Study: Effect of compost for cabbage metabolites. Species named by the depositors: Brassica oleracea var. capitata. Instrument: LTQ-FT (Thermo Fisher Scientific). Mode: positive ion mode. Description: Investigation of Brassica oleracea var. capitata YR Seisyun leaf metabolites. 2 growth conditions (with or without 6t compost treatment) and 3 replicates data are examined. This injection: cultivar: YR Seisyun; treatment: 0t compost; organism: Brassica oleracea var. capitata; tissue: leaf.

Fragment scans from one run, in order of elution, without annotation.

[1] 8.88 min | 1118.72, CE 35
  916.09 / 1000

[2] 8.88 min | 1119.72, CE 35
  935.47 / 1000

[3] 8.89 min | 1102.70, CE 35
  485.30 / 233
  486.24 / 155
  607.26 / 115
  647.23 / 284
  648.32 / 164
  665.29 / 1000
  666.42 / 578
  1044.53 / 144
  1083.61 / 200
  1084.67 / 276

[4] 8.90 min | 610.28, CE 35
  195.14 / 159
  365.18 / 113
  368.17 / 115
  397.22 / 979
  398.24 / 296
  436.20 / 134
  448.21 / 1000
  449.23 / 293
  577.29 / 238
  578.31 / 117

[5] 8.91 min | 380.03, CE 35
  311.98 / 1000

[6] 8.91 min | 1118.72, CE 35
  1020.64 / 1000

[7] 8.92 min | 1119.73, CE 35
  464.04 / 1000
  623.24 / 485

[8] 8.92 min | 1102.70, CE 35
  485.25 / 265
  486.21 / 177
  647.25 / 256
  648.35 / 237
  665.31 / 842
  666.30 / 1000
  892.43 / 167
  971.36 / 103
  1044.36 / 222
  1084.59 / 411

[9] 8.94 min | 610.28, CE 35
  195.11 / 139
  365.26 / 107
  368.16 / 100
  397.25 / 979
  398.30 / 315
  436.19 / 143
  448.26 / 1000
  449.28 / 271
  577.32 / 228
  578.32 / 100

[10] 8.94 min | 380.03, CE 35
  311.89 / 1000

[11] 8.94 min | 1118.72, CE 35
  775.74 / 1000
  938.43 / 365

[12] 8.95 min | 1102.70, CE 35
  485.32 / 196
  486.23 / 159
  647.26 / 234
  648.32 / 176
  665.23 / 1000
  666.35 / 561
  892.43 / 79
  1044.45 / 147
  1083.61 / 192
  1084.62 / 270
